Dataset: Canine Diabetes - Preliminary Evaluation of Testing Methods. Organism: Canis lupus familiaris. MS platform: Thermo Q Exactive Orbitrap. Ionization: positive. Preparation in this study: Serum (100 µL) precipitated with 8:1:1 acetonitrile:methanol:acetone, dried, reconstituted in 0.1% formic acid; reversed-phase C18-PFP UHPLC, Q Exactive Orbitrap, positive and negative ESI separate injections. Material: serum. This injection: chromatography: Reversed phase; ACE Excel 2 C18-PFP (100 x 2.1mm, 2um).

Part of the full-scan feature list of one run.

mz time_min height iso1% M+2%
295.2258 11.07 6.0e5 21 -
235.1133 11.07 1.9e5 - -
213.5999 11.07 1.6e5 19 -
327.1405 11.07 3.3e5 20 -
79.0178 11.07 2.0e5 - -
83.5168 11.07 1.6e5 - -
89.5066 11.08 8.7e5 - -
195.1738 11.08 2.9e5 13 -
222.1189 11.08 2.8e5 - -
616.4620 11.09 2.0e5 40 -
90.5067 11.10 7.7e5 - -
92.5222 11.10 2.6e5 - -
82.5371 11.10 2.6e5 - -
91.5044 11.11 3.1e5 - -
79.0177 11.12 1.8e5 - -
83.5168 11.13 1.6e5 - -
89.0080 11.14 2.0e5 - -
209.0914 11.14 2.9e5 12 -
253.0811 11.14 6.9e5 12 -
82.5370 11.15 2.5e5 - -
181.0402 11.16 2.4e5 - -
89.5066 11.16 8.5e5 - -
89.0080 11.16 2.2e5 - -
82.0221 11.17 4.4e5 - -
92.5223 11.17 2.7e5 - -
95.0438 11.17 2.4e5 - -
157.1220 11.17 2.1e5 - -
196.0963 11.17 3.1e5 12 -
456.3522 11.17 1.8e5 - -
90.5067 11.18 8.9e5 - -
134.0445 11.18 5.1e5 4 -
89.0081 11.19 2.2e5 - -
155.1063 11.20 2.2e5 - -
89.5066 11.20 8.6e5 - -
82.0220 11.22 4.6e5 - -
90.5067 11.22 9.4e5 - -
159.0913 11.22 5.2e5 11 -
412.3257 11.23 2.1e5 - -
245.1165 11.23 3.1e5 18 -
79.0178 11.23 1.7e5 - -
82.0221 11.23 4.7e5 - -
91.5044 11.26 4.0e5 - -
89.5066 11.26 9.3e5 - -
215.1636 11.26 3.6e5 17 -
197.1530 11.26 1.9e5 15 -
82.0221 11.27 4.3e5 - -
82.5371 11.27 2.5e5 - -
313.2363 11.27 2.1e5 - -
90.5067 11.28 9.7e5 - -
89.5066 11.30 8.6e5 - -
134.0445 11.30 3.9e5 - -
89.0080 11.30 2.3e5 - -
193.1583 11.30 1.8e5 18 -
83.5168 11.30 1.7e5 - -
90.5067 11.31 9.4e5 - -
91.5044 11.31 3.9e5 - -
102.0062 11.31 2.8e5 - -
89.5065 11.31 8.7e5 - -
268.1875 11.31 4.4e5 17 -
158.1536 11.32 1.2e6 11 -
90.5067 11.32 1.0e6 - -
89.5066 11.32 9.1e5 - -
123.0487 11.32 8.9e5 - -
95.0438 11.32 2.6e5 - -
166.0972 11.32 1.8e5 - -
174.6012 11.33 3.9e5 20 -
102.0625 11.33 1.8e5 - -
83.5168 11.33 1.7e5 - -
211.1687 11.34 2.4e5 - -
266.1508 11.34 2.0e5 - -
225.1954 11.36 2.6e5 16 -
89.0080 11.36 2.5e5 - -
83.5168 11.36 1.7e5 - -
82.0221 11.36 4.6e5 - -
102.0610 11.37 2.8e5 - -
82.5371 11.37 2.5e5 - -
70.0124 11.38 4.9e5 - -
331.2470 11.38 2.4e5 19 -
89.5066 11.39 8.5e5 - -
102.0076 11.39 2.4e5 - -
91.5044 11.39 4.2e5 - -
229.1217 11.40 8.6e5 16 -
259.2372 11.40 2.0e5 - -
273.2528 11.41 3.2e5 15 -
386.1378 11.41 2.3e5 24 -
164.0599 11.42 8.2e5 15 -
207.0539 11.42 3.0e5 25 -
149.0594 11.42 2.9e5 - -
145.5301 11.42 2.8e5 - -
152.5328 11.42 2.4e5 17 -
173.0460 11.42 4.3e5 22 -
310.1014 11.42 2.9e5 17 -
193.5725 11.42 1.8e5 23 -
144.0482 11.42 1.8e5 - -
156.0708 11.42 1.8e5 31 -
569.2164 11.42 1.8e5 33 -
289.0486 11.42 1.6e5 - -
154.0334 11.42 7.5e5 13 -
229.0490 11.42 5.6e5 25 -
186.0546 11.42 5.6e5 17 -
103.0540 11.42 3.1e5 - -
249.5620 11.42 2.7e5 32 -
376.2008 11.42 2.5e5 23 -
152.5517 11.42 2.3e5 - -
131.0490 11.42 2.2e5 - -
167.5374 11.42 2.1e5 - -
575.2330 11.42 2.0e5 27 -
144.5632 11.42 1.9e5 - -
257.0800 11.42 1.8e5 41 -
345.1106 11.42 1.8e5 21 -
190.0855 11.42 1.8e5 - -
174.0438 11.42 1.7e5 - -
330.0752 11.42 1.7e5 - -
151.5326 11.43 3.2e5 20 -
172.0456 11.43 2.7e5 - -
171.1375 11.44 1.9e5 - -
89.5066 11.44 7.8e5 - -
248.5544 11.44 2.8e5 - -
226.5595 11.44 1.8e5 - -
301.0743 11.44 3.5e5 26 -
246.0649 11.45 2.6e5 26 -
118.0649 11.45 1.7e5 - -
146.0597 11.45 3.7e5 - -
183.5653 11.45 3.0e5 22 -
142.5387 11.45 2.5e5 - -
187.0863 11.45 2.4e5 - -
151.5251 11.45 2.2e5 - -
151.5440 11.45 2.1e5 - -
170.5396 11.45 2.1e5 - -
150.5248 11.45 1.8e5 - -
191.5513 11.45 1.7e5 - -
231.0758 11.45 1.2e6 14 -
173.5388 11.45 5.4e5 - -
171.0380 11.45 5.3e5 15 -
132.0804 11.45 3.6e5 11 -
173.0360 11.45 3.4e5 - -
147.0677 11.45 2.0e5 - -
172.0382 11.46 7.4e5 19 -
328.0594 11.46 4.6e5 16 -
268.0595 11.46 4.5e5 27 -
350.2065 11.46 3.4e5 27 -
336.1910 11.46 2.6e5 26 -
384.1218 11.46 2.5e5 18 -
304.1407 11.46 2.3e5 - -
402.0946 11.46 1.7e5 - -
89.5066 11.47 7.5e5 - -
424.3259 11.48 3.1e5 23 -
89.0081 11.48 2.2e5 - -
449.3263 11.48 2.0e5 - -
172.1692 11.48 1.8e5 - -
471.3395 11.48 1.7e5 47 -
70.0125 11.49 4.7e5 - -
102.0072 11.49 2.3e5 - -
89.5066 11.49 8.6e5 - -
558.4207 11.49 2.3e5 - -
89.0081 11.49 2.1e5 - -
89.0081 11.50 2.7e5 - -
82.0221 11.51 4.2e5 - -
251.1270 11.51 2.4e5 16 -
343.2947 11.51 1.8e5 27 -
200.0828 11.51 2.5e5 26 -
165.0907 11.52 3.8e5 - -
279.1583 11.52 6.4e5 21 -
91.5044 11.52 4.7e5 - -
151.0751 11.52 3.0e5 - -
89.0081 11.52 2.4e5 - -
89.5066 11.53 9.0e5 - -
427.3130 11.53 2.2e5 - -
169.1583 11.55 2.9e5 12 -
514.3943 11.56 2.6e5 - -
82.5371 11.56 2.3e5 - -
405.3001 11.56 1.9e5 - -
89.5066 11.56 9.7e5 - -
82.0221 11.56 4.2e5 - -
89.0081 11.56 2.8e5 - -
92.5223 11.56 2.4e5 - -
73.0646 11.57 1.9e5 - -
82.0221 11.59 3.8e5 - -
70.0125 11.59 4.7e5 - -
289.2365 11.60 6.0e5 19 -
145.1220 11.60 5.5e5 10 -
73.0647 11.60 4.2e5 - -
102.0061 11.60 2.4e5 - -
89.0081 11.61 2.5e5 - -
182.1172 11.62 1.9e5 - -
295.2260 11.63 8.6e5 23 -
348.2734 11.63 2.2e5 20 -
88.0756 11.64 2.5e5 - -
206.1156 11.65 2.6e5 - -
544.3856 11.65 1.7e5 55 -
353.2289 11.66 1.2e6 20 -
205.6138 11.66 1.0e6 4 3
313.2364 11.66 7.6e5 19 -
470.3675 11.66 2.6e5 27 -
226.1269 11.66 2.4e5 29 -
225.1478 11.66 1.7e5 18 -
89.5066 11.67 8.9e5 - -
84.0637 11.67 3.3e5 - -
522.3738 11.67 1.9e5 - -
704.5152 11.69 1.8e5 35 -
540.3649 11.69 3.4e5 35 -
104.1067 11.69 2.4e5 - -
92.5223 11.70 1.9e5 - -
500.3602 11.71 2.5e5 - -
89.0081 11.71 2.5e5 - -
92.5223 11.71 2.1e5 - -
89.5066 11.72 9.4e5 - -
89.0081 11.73 2.6e5 - -
478.3473 11.75 3.4e5 - -
447.3098 11.75 2.4e5 46 -
660.4883 11.76 2.2e5 26 -
478.8487 11.77 1.9e5 - -
102.0081 11.78 1.7e5 - -
89.5066 11.79 8.8e5 - -
309.1299 11.80 2.7e5 16 -
89.5066 11.81 8.4e5 - -
70.0124 11.82 4.6e5 - -
89.0081 11.82 2.8e5 - -
89.5066 11.83 9.0e5 - -
82.0221 11.83 4.1e5 - -
378.2392 11.83 2.9e5 20 -
456.3339 11.83 3.9e5 50 -
573.4062 11.83 2.3e5 62 -
595.4203 11.83 1.8e5 - -
434.3208 11.84 4.6e5 41 -
616.4621 11.84 2.6e5 - -
426.3411 11.84 1.8e5 23 -
82.0220 11.84 3.3e5 - -
89.0081 11.85 3.0e5 - -
82.0221 11.85 3.5e5 - -
209.1530 11.85 1.8e5 - -
313.2363 11.85 1.6e5 16 -
89.5066 11.87 9.5e5 - -
102.0078 11.87 1.7e5 - -
188.0613 11.88 1.8e5 - -
214.0889 11.89 2.9e5 11 -
412.3075 11.89 3.1e5 - -
482.3677 11.90 4.2e5 28 -
529.3810 11.90 3.7e5 27 -
551.3940 11.90 3.2e5 53 -
171.1375 11.90 1.7e5 - -
91.5044 11.91 5.9e5 - -
529.8827 11.92 2.2e5 - -
282.2054 11.92 1.8e5 19 -
89.5066 11.93 9.0e5 - -
92.5223 11.93 1.9e5 - -
572.4359 11.93 2.5e5 - -
89.0080 11.94 2.7e5 - -
91.5044 11.95 6.3e5 - -
520.8678 11.95 1.7e5 - -
646.4542 11.95 1.6e5 68 -
498.8547 11.95 1.8e5 - -
169.1582 11.96 2.2e5 14 -
82.0221 11.99 3.4e5 - -
762.5558 11.99 2.1e5 32 -
624.9431 11.99 1.7e5 48 -
507.3681 12.01 4.5e5 51 -
89.0081 12.01 3.3e5 - -
624.4416 12.01 2.2e5 - -
89.5066 12.02 1.0e6 - -
602.4279 12.04 2.7e5 - -
102.0079 12.04 1.8e5 - -
485.3549 12.05 4.7e5 57 -
253.1427 12.05 1.7e5 - -
82.0221 12.05 3.3e5 - -
528.4095 12.05 2.6e5 - -
718.5300 12.05 2.3e5 - -
476.8417 12.05 1.9e5 60 -
89.5066 12.06 9.6e5 - -
296.2551 12.06 2.2e5 15 -
70.0125 12.07 3.9e5 - -
89.5066 12.08 9.3e5 - -
89.0081 12.08 3.2e5 - -
185.1531 12.09 3.0e5 14 -
463.3418 12.10 5.0e5 - -
580.4155 12.10 3.3e5 - -
230.2472 12.11 6.3e5 17 -
580.9168 12.11 2.1e5 36 -
277.1791 12.11 9.3e5 19 -
262.1430 12.11 4.1e5 17 -
463.8436 12.11 2.6e5 34 -
454.8285 12.11 2.4e5 - -
276.1927 12.12 1.7e5 - -
89.5066 12.12 9.8e5 - -
558.9037 12.16 2.7e5 35 -
674.5039 12.16 2.4e5 - -
216.0957 12.16 2.3e5 29 -
333.1662 12.17 1.7e5 26 -
558.4021 12.18 4.1e5 - -
153.1271 12.18 1.8e5 - -
171.1375 12.19 5.9e5 11 -
441.3286 12.19 4.7e5 47 -
186.2212 12.19 2.7e5 16 -
209.1531 12.19 2.7e5 17 -
432.8153 12.19 1.8e5 20 -
89.0080 12.19 2.9e5 - -
653.4621 12.19 2.0e5 77 -
227.2000 12.20 1.7e5 - -
527.8757 12.21 1.7e5 - -
89.5066 12.22 1.0e6 - -
536.8906 12.23 2.7e5 - -
536.3894 12.24 4.4e5 - -
484.3833 12.24 1.7e5 27 -
89.5066 12.24 9.8e5 - -
70.0124 12.24 3.6e5 - -
89.0080 12.25 3.1e5 - -
631.9507 12.26 2.2e5 - -
376.2008 12.26 1.7e5 27 -
102.0622 12.26 1.8e5 - -
89.0081 12.27 3.2e5 - -
419.3154 12.27 3.1e5 19 -
630.4773 12.27 2.3e5 - -
514.3761 12.27 4.9e5 53 -
631.4453 12.27 2.5e5 - -
302.2138 12.27 1.8e5 21 -
89.5066 12.28 1.0e6 - -
540.4095 12.29 3.1e5 - -
89.0081 12.30 3.3e5 - -
609.9374 12.30 2.1e5 42 -
505.8626 12.30 2.0e5 - -
609.4360 12.33 2.6e5 - -
413.2864 12.33 1.9e5 - -
89.5066 12.33 1.0e6 - -
211.0959 12.33 8.4e5 14 -
89.0081 12.33 3.3e5 - -
183.1740 12.35 1.8e5 - -
199.1688 12.35 1.8e5 - -
776.5717 12.35 1.7e5 - -
129.1272 12.35 7.7e5 9 -
492.3630 12.35 5.1e5 55 -
587.4217 12.35 3.4e5 66 -
111.1164 12.35 2.0e5 - -
327.0071 12.35 2.4e5 - -
329.0041 12.35 2.3e5 - -
185.1531 12.36 1.8e5 - -
483.8495 12.37 2.0e5 - -
89.0081 12.38 3.7e5 - -
494.8404 12.38 1.8e5 48 -
468.3074 12.38 4.2e5 25 -
149.0230 12.40 1.8e5 - -
354.2839 12.40 7.9e5 21 -
177.0542 12.40 6.7e5 13 -
223.0958 12.40 6.3e5 15 -
380.2549 12.41 8.6e5 23 4
89.0081 12.41 3.6e5 - -
470.8514 12.41 2.4e5 - -
586.4513 12.41 1.7e5 - -
565.4097 12.42 3.6e5 25 -
89.5066 12.43 1.1e6 - -
470.3496 12.43 4.6e5 20 -
461.8362 12.44 2.0e5 - -
191.1425 12.44 8.7e5 16 -
565.9116 12.44 2.2e5 - -
660.4700 12.44 1.9e5 - -
89.5066 12.46 1.1e6 - -
638.4572 12.48 2.1e5 - -
732.5458 12.48 1.8e5 - -
278.2082 12.49 3.1e5 20 -
89.0081 12.49 3.9e5 - -
89.5066 12.49 1.2e6 - -
89.0080 12.50 3.9e5 - -
534.8835 12.50 1.7e5 - -
448.3365 12.51 4.0e5 - -
543.3965 12.51 3.9e5 54 -
518.3231 12.51 2.0e5 30 -
638.9587 12.52 1.7e5 - -
89.0081 12.52 3.7e5 - -
70.0125 12.52 2.7e5 - -
448.8383 12.52 1.7e5 - -
407.3006 12.52 1.2e6 26 4
423.2950 12.52 1.8e5 35 -
228.1196 12.53 9.8e5 28 -
773.4925 12.53 5.5e5 43 -
768.5370 12.53 4.8e5 50 17
257.6191 12.53 4.5e5 30 -
236.1058 12.53 2.2e5 24 -
258.6168 12.53 1.8e5 36 -
89.5066 12.54 1.1e6 - -
84.0637 12.54 5.4e5 - -
256.2263 12.54 3.8e5 - -
616.4438 12.54 2.4e5 30 -
542.3231 12.55 3.4e5 33 -
104.1068 12.56 7.1e5 - -
274.1437 12.56 3.7e5 30 -
490.2897 12.56 1.8e5 28 -
283.1303 12.56 1.9e5 - -
89.5066 12.56 1.2e6 - -
199.1688 12.56 8.2e5 13 -
111.1165 12.56 4.7e5 10 -
217.1793 12.56 2.2e5 19 -
209.1531 12.57 6.6e5 15 -
616.9453 12.57 1.7e5 - -
193.1219 12.57 1.6e5 - -
521.8853 12.59 2.2e5 - -
89.5066 12.59 1.1e6 - -
89.0081 12.60 4.3e5 - -
179.1062 12.60 1.2e6 13 -
521.3835 12.60 3.8e5 - -
89.0080 12.62 3.8e5 - -
92.5031 12.62 1.7e5 - -
